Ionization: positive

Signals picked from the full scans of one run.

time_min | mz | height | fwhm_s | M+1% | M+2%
16.66 | 803.550 | 1.3e2 | 3 | - | -
16.68 | 393.304 | 2.5e2 | 4 | 31 | -
16.82 | 536.173 | 3.0e2 | 5 | - | -
16.82 | 537.173 | 1.8e2 | 6 | - | -
16.83 | 538.174 | 1.2e2 | 6 | 38 | -
16.83 | 541.128 | 7.0e1 | 5 | - | -
16.98 | 228.199 | 2.5e2 | 5 | - | -
16.98 | 284.190 | 1.0e2 | 5 | - | -
16.98 | 697.665 | 8.1e1 | 4 | - | -
16.99 | 675.682 | 3.5e3 | 3 | 50 | 13
16.99 | 338.872 | 1.4e3 | 3 | - | -
16.99 | 321.319 | 6.2e2 | 4 | 28 | -
16.99 | 340.035 | 6.1e2 | 4 | 21 | -
16.99 | 339.138 | 5.4e2 | 2 | - | -
16.99 | 406.330 | 4.8e2 | 4 | 27 | 9
16.99 | 339.891 | 4.3e2 | 2 | - | -
16.99 | 340.786 | 3.8e2 | 4 | - | -
16.99 | 339.657 | 3.4e2 | 4 | - | -
16.99 | 341.304 | 1.8e2 | 3 | - | -
16.99 | 339.797 | 1.7e2 | 3 | - | -
16.99 | 339.519 | 1.5e2 | 4 | - | -
16.99 | 341.157 | 1.4e2 | 3 | - | -
16.99 | 303.312 | 7.3e1 | 5 | - | -
17.00 | 338.774 | 1.6e3 | 3 | - | -
17.00 | 340.169 | 1.9e2 | 3 | - | -
17.00 | 407.334 | 1.5e2 | 5 | - | -
17.00 | 360.329 | 8.6e1 | 5 | 26 | -
17.00 | 374.311 | 6.9e1 | 5 | - | -
17.01 | 266.176 | 2.3e2 | 6 | - | -
17.01 | 312.331 | 3.2e2 | 4 | 27 | -
17.02 | 250.182 | 3.2e2 | 7 | 17 | -
17.12 | 751.530 | 7.5e1 | 7 | - | -
17.13 | 685.452 | 7.5e1 | 5 | 53 | -
17.13 | 694.510 | 6.3e1 | 6 | - | -
17.14 | 764.542 | 9.3e1 | 4 | 51 | -
17.14 | 708.527 | 7.3e1 | 6 | - | -
17.15 | 750.530 | 1.3e2 | 6 | - | -
17.16 | 751.543 | 7.4e1 | 7 | - | -
17.20 | 592.577 | 7.4e1 | 3 | - | -
17.21 | 636.641 | 6.3e1 | 10 | - | -
17.23 | 144.987 | 9.3e1 | 20 | - | -
17.27 | 566.562 | 6.2e1 | 17 | 42 | -
17.33 | 608.616 | 6.7e1 | 16 | - | -
17.36 | 592.583 | 7.3e1 | 16 | - | -
17.36 | 622.631 | 6.3e1 | 9 | - | -
17.42 | 552.558 | 6.2e1 | 4 | - | -
17.47 | 634.623 | 6.6e1 | 6 | - | -
17.47 | 608.620 | 6.4e1 | 5 | - | -
17.53 | 338.352 | 7.8e1 | 4 | - | -
17.58 | 171.189 | 7.3e1 | 3 | - | -
17.58 | 338.347 | 6.6e1 | 14 | - | -
17.59 | 781.195 | 7.1e1 | 3 | - | -
17.59 | 102.130 | 7.1e1 | 5 | - | -
17.59 | 648.651 | 6.3e1 | 26 | - | -
17.61 | 158.968 | 7.1e1 | 10 | - | -
17.61 | 620.617 | 6.4e1 | 12 | - | -
17.63 | 430.925 | 6.3e1 | 5 | - | -
17.64 | 226.959 | 1.2e2 | 10 | - | -
17.66 | 634.628 | 7.2e1 | 14 | - | -
17.67 | 265.969 | 6.8e1 | 12 | - | -
17.68 | 636.650 | 6.3e1 | 7 | - | -
17.68 | 592.587 | 6.3e1 | 12 | - | -
17.70 | 634.635 | 6.7e1 | 9 | - | -
17.70 | 582.595 | 6.1e1 | 5 | - | -
17.74 | 606.599 | 6.9e1 | 44 | - | -
17.74 | 608.619 | 6.7e1 | 5 | - | -
17.74 | 580.587 | 6.2e1 | 16 | - | -
17.74 | 552.558 | 6.2e1 | 12 | - | -
17.76 | 566.564 | 6.2e1 | 4 | - | -
17.79 | 144.984 | 3.8e2 | 16 | - | -
17.79 | 146.983 | 2.2e2 | 8 | - | -
17.80 | 103.959 | 1.6e2 | 15 | - | -
17.80 | 486.829 | 1.1e2 | 3 | - | -
17.81 | 453.790 | 6.3e2 | 2 | - | -
17.81 | 490.822 | 5.9e2 | 2 | - | -
17.82 | 112.017 | 5.4e2 | 3 | - | -
17.82 | 143.963 | 3.9e2 | 3 | - | -
17.82 | 149.957 | 2.6e2 | 2 | - | -
17.82 | 151.954 | 1.6e2 | 2 | - | -
17.82 | 153.957 | 1.5e2 | 2 | - | -
17.82 | 102.510 | 1.1e2 | 2 | - | -
17.82 | 312.896 | 6.4e1 | 2 | - | -
17.83 | 243.889 | 1.2e2 | 5 | - | -
17.83 | 303.889 | 1.4e2 | 11 | - | -
17.84 | 201.012 | 1.0e2 | 2 | - | -
17.84 | 270.892 | 9.6e1 | 5 | - | -
17.88 | 213.896 | 8.5e1 | 5 | - | -
17.88 | 241.888 | 4.2e2 | 7 | - | -
17.88 | 282.916 | 8.4e1 | 3 | - | -
17.89 | 172.962 | 9.6e1 | 4 | - | -
17.89 | 131.935 | 8.8e1 | 3 | - | -
17.91 | 158.963 | 3.6e2 | 18 | - | -
17.91 | 201.010 | 7.6e1 | 9 | - | -
17.91 | 275.898 | 6.5e1 | 8 | - | -
17.92 | 128.955 | 1.6e2 | 19 | - | -
17.94 | 154.996 | 2.0e2 | 20 | - | -
17.94 | 453.792 | 6.4e1 | 8 | - | -
17.94 | 182.985 | 2.0e2 | 5 | - | -
17.94 | 110.020 | 2.0e2 | 18 | - | -
17.94 | 303.895 | 8.9e1 | 10 | - | -
17.97 | 114.971 | 6.2e1 | 11 | - | -
17.98 | 159.972 | 8.5e1 | 22 | - | -
17.98 | 142.966 | 7.5e1 | 30 | - | -
17.98 | 408.790 | 7.0e1 | 6 | - | -
17.99 | 147.972 | 6.8e1 | 13 | - | -
18.01 | 113.963 | 5.7e2 | 26 | 12 | -
18.01 | 130.970 | 2.0e2 | 18 | - | -
18.02 | 141.958 | 6.8e2 | 48 | - | -
18.03 | 408.796 | 8.7e1 | 15 | - | -
18.03 | 139.970 | 7.3e1 | 3 | - | -
18.05 | 258.891 | 1.8e2 | 21 | - | -
18.08 | 246.869 | 1.7e2 | 9 | - | -
18.10 | 287.894 | 1.1e2 | 10 | - | -
18.10 | 246.866 | 1.7e2 | 4 | - | -
18.10 | 139.968 | 7.3e1 | 24 | - | -
18.10 | 363.796 | 6.9e1 | 17 | - | -
18.16 | 246.869 | 1.7e2 | 4 | - | -
18.18 | 155.003 | 9.9e1 | 4 | - | -
18.55 | 158.968 | 7.3e1 | 35 | - | -
